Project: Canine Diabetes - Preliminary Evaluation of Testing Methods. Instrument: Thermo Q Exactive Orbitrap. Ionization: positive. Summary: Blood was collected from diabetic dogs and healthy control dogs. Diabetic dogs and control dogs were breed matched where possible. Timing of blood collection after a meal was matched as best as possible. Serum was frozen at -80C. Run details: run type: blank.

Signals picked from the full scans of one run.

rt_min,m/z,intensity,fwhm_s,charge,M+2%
9.09,99.014,2.5e5,17,-,-
9.09,171.005,1.5e5,343,-,-
9.10,90.507,2.1e5,3,-,-
9.10,363.236,2.1e5,2,1,-
9.10,79.018,2.4e5,3,-,-
9.10,95.044,2.3e5,4,-,-
9.11,102.006,2.7e5,4,-,-
9.11,83.517,1.8e5,1,-,-
9.12,73.532,1.2e5,5,-,-
9.12,82.022,5.2e5,2,-,-
9.12,88.076,2.9e5,6,-,-
9.12,91.504,9.1e4,21,-,-
9.13,154.990,5.3e5,291,-,-
9.14,79.018,2.0e5,1,-,-
9.15,82.537,3.3e5,7,-,-
9.16,441.245,8.4e4,5,-,-
9.16,83.517,2.1e5,1,-,-
9.16,183.138,1.7e5,12,1,-
9.17,223.130,1.2e5,5,-,-
9.17,73.532,1.3e5,2,-,-
9.18,177.127,2.6e5,3,1,-
9.18,82.022,5.6e5,4,-,-
9.18,99.014,2.1e5,14,-,-
9.18,199.131,1.8e5,4,-,-
9.18,167.070,7.5e4,1,-,-
9.19,83.517,2.1e5,1,-,-
9.19,177.148,1.0e5,3,-,-
9.19,79.018,2.2e5,1,-,-
9.19,102.006,2.9e5,2,-,-
9.20,82.022,5.2e5,3,-,-
9.20,90.507,2.4e5,7,-,-
9.20,83.517,2.0e5,1,-,-
9.20,180.044,1.2e5,188,-,-
9.21,79.018,2.2e5,2,-,-
9.21,209.116,8.4e4,3,-,-
9.21,134.546,9.4e4,2,-,-
9.21,219.137,9.3e4,3,-,-
9.22,171.101,5.9e5,3,1,-
9.22,175.573,4.6e5,2,2,-
9.22,82.537,3.0e5,3,-,-
9.22,83.517,2.0e5,1,-,-
9.22,268.085,1.2e5,2,-,-
9.22,143.551,8.6e4,2,-,-
9.22,284.057,7.4e4,2,-,-
9.22,189.112,4.4e5,2,1,-
9.22,268.211,8.3e4,2,-,-
9.23,251.185,8.7e4,2,-,-
9.23,273.167,6.7e4,2,-,-
9.23,269.135,9.7e4,10,-,-
9.25,79.018,1.9e5,2,-,-
9.25,83.517,1.8e5,3,-,-
9.25,164.143,8.7e4,3,-,-
9.26,82.537,2.6e5,1,-,-
9.26,82.022,5.3e5,4,-,-
9.27,79.018,1.7e5,1,-,-
9.27,74.096,2.9e5,24,-,-
9.27,102.007,2.8e5,2,-,-
9.28,90.507,2.2e5,2,-,-
9.28,101.926,8.9e4,1,-,-
9.28,441.245,8.7e4,2,1,-
9.29,79.018,1.8e5,1,-,-
9.29,147.062,8.1e4,3,-,-
9.30,82.537,3.3e5,13,-,-
9.30,79.018,2.1e5,3,-,-
9.30,88.076,3.1e5,12,-,-
9.30,83.517,2.1e5,2,-,-
9.30,256.169,1.1e5,2,1,-
9.32,102.008,2.6e5,6,-,-
9.32,155.046,7.7e4,2,-,-
9.32,82.022,5.2e5,1,-,-
9.32,171.149,3.5e5,7,-,-
9.32,205.059,1.1e5,2,-,-
9.33,92.522,3.5e5,13,-,-
9.33,91.504,1.1e5,17,-,-
9.34,82.022,5.4e5,1,-,-
9.34,90.507,2.4e5,4,-,-
9.34,109.042,2.3e5,251,-,-
9.35,236.185,2.4e5,3,1,-
9.35,79.018,2.0e5,3,-,-
9.35,241.067,1.0e5,2,-,-
9.35,158.538,8.4e4,3,-,-
9.35,156.067,3.0e5,3,2,-
9.35,73.065,1.9e5,4,-,-
9.35,73.532,1.6e5,10,-,-
9.35,82.022,5.4e5,3,-,-
9.35,131.106,5.0e5,4,1,-
9.35,170.046,3.5e5,2,2,-
9.35,159.065,2.1e5,2,-,-
9.36,149.533,2.1e5,2,-,-
9.36,83.517,1.9e5,3,-,-
9.36,245.138,8.4e4,2,-,-
9.37,201.112,1.1e5,4,-,-
9.37,82.019,1.0e5,1,-,-
9.37,102.004,1.1e5,2,-,-
9.38,88.076,2.9e5,51,-,-
9.39,90.507,2.5e5,5,-,-
9.39,211.169,1.2e5,3,-,-
9.40,251.161,2.5e5,2,1,-
9.40,103.037,2.4e5,256,-,-
9.40,83.517,1.9e5,3,-,-
9.42,79.018,1.8e5,3,-,-
9.44,559.141,6.7e4,2,-,-
9.45,216.159,1.9e5,2,-,-
9.45,384.294,1.8e5,5,1,-
9.45,198.148,1.1e5,2,-,-
9.45,238.141,7.3e4,2,-,-
9.45,83.517,2.2e5,4,-,-
9.46,214.122,1.2e5,3,-,-
9.46,367.268,1.1e5,5,-,-
9.46,141.071,9.6e4,53,-,-
9.46,345.226,4.4e5,2,1,-
9.46,102.006,2.9e5,5,-,-
9.46,389.250,1.6e5,5,-,-
9.47,90.507,2.2e5,2,-,-
9.47,155.059,1.1e5,6,-,-
9.47,130.122,7.5e4,6,-,-
9.47,212.603,1.9e5,4,-,-
9.48,239.125,8.3e4,6,-,-
9.48,441.245,9.5e4,2,-,-
9.48,102.141,7.4e4,3,-,-
9.49,82.019,1.1e5,8,-,-
9.49,101.925,7.9e4,4,-,-
9.49,367.208,2.7e5,4,1,-
9.49,90.507,2.4e5,2,-,-
9.49,327.216,2.8e5,3,-,-
9.50,79.018,1.8e5,4,-,-
9.50,101.927,6.9e4,1,-,-
9.51,91.504,1.2e5,8,-,-
9.51,328.219,7.2e4,3,-,-
9.51,291.194,9.3e4,3,-,-
9.52,90.507,2.6e5,3,-,-
9.52,130.159,1.1e5,3,-,-
9.53,82.537,2.9e5,4,-,-
9.54,82.022,4.8e5,1,-,-
9.54,218.211,3.3e5,2,1,-
9.55,79.018,2.1e5,5,-,-
9.55,82.022,5.2e5,2,-,-
9.56,88.509,9.9e4,45,-,-
9.58,227.127,7.2e4,3,-,-
9.58,82.022,5.7e5,4,-,-
9.58,83.517,2.1e5,2,-,-
9.58,99.014,2.1e5,33,-,-
9.59,102.141,7.8e4,4,-,-
9.59,198.127,6.8e4,5,-,-
9.61,83.517,2.1e5,2,-,-
9.61,223.169,8.0e4,6,-,-
9.61,91.504,1.2e5,4,-,-
9.61,103.532,1.0e5,11,-,-
9.62,82.537,2.9e5,27,-,-
9.63,111.537,4.6e5,272,-,-
9.63,140.010,1.0e5,207,-,-
9.63,167.575,1.0e5,18,-,-
9.63,176.107,9.8e4,3,-,-
9.63,214.122,1.3e5,4,-,-
9.63,212.604,6.7e4,2,-,-
9.64,345.226,2.3e5,2,1,-
9.64,367.208,1.7e5,2,1,-
9.64,73.532,1.4e5,12,-,-
9.64,161.096,1.1e5,3,-,-
9.65,112.028,7.1e4,25,-,-
9.67,90.507,3.1e5,11,-,-
9.67,83.517,2.1e5,3,-,-
9.68,147.062,2.4e5,15,-,-
9.70,83.517,2.0e5,2,-,-
9.70,250.200,1.1e5,4,-,-
9.70,233.174,3.3e5,4,1,-
9.71,255.156,2.6e5,4,-,-
9.71,102.007,2.8e5,2,-,-
9.71,102.141,8.9e4,3,-,-
9.72,445.276,7.7e4,2,-,-
9.72,101.925,7.4e4,4,-,-
9.73,70.012,5.9e5,1,-,-
9.73,101.927,7.2e4,2,-,-
9.73,90.503,7.0e4,2,-,-
9.74,102.006,2.6e5,2,-,-
9.75,141.127,1.9e5,12,-,-
9.75,83.517,1.6e5,2,-,-
9.76,149.059,2.6e5,2,-,-
9.76,211.096,2.4e5,2,1,-
9.76,166.052,1.1e5,2,-,-
9.76,91.504,1.2e5,10,-,-
9.77,90.008,1.0e5,13,-,-
9.78,70.012,6.0e5,3,-,-
9.78,102.007,2.6e5,2,-,-
9.79,82.022,5.1e5,8,-,-
9.79,197.117,7.8e4,5,-,-
9.80,70.012,5.7e5,1,-,-
9.80,91.504,1.3e5,2,-,-
9.80,215.127,8.0e4,3,-,-
9.80,82.022,5.2e5,3,-,-
9.81,90.507,3.1e5,1,-,-
9.82,102.005,1.9e5,1,-,-
9.82,173.117,1.5e5,4,-,-
9.82,102.142,7.0e4,2,-,-
9.82,83.517,1.9e5,9,-,-
9.83,91.504,1.2e5,1,-,-
9.83,90.507,3.1e5,2,-,-
9.85,203.127,1.7e5,2,-,-
9.85,162.067,2.4e5,2,2,-
9.85,182.580,7.4e4,1,-,-
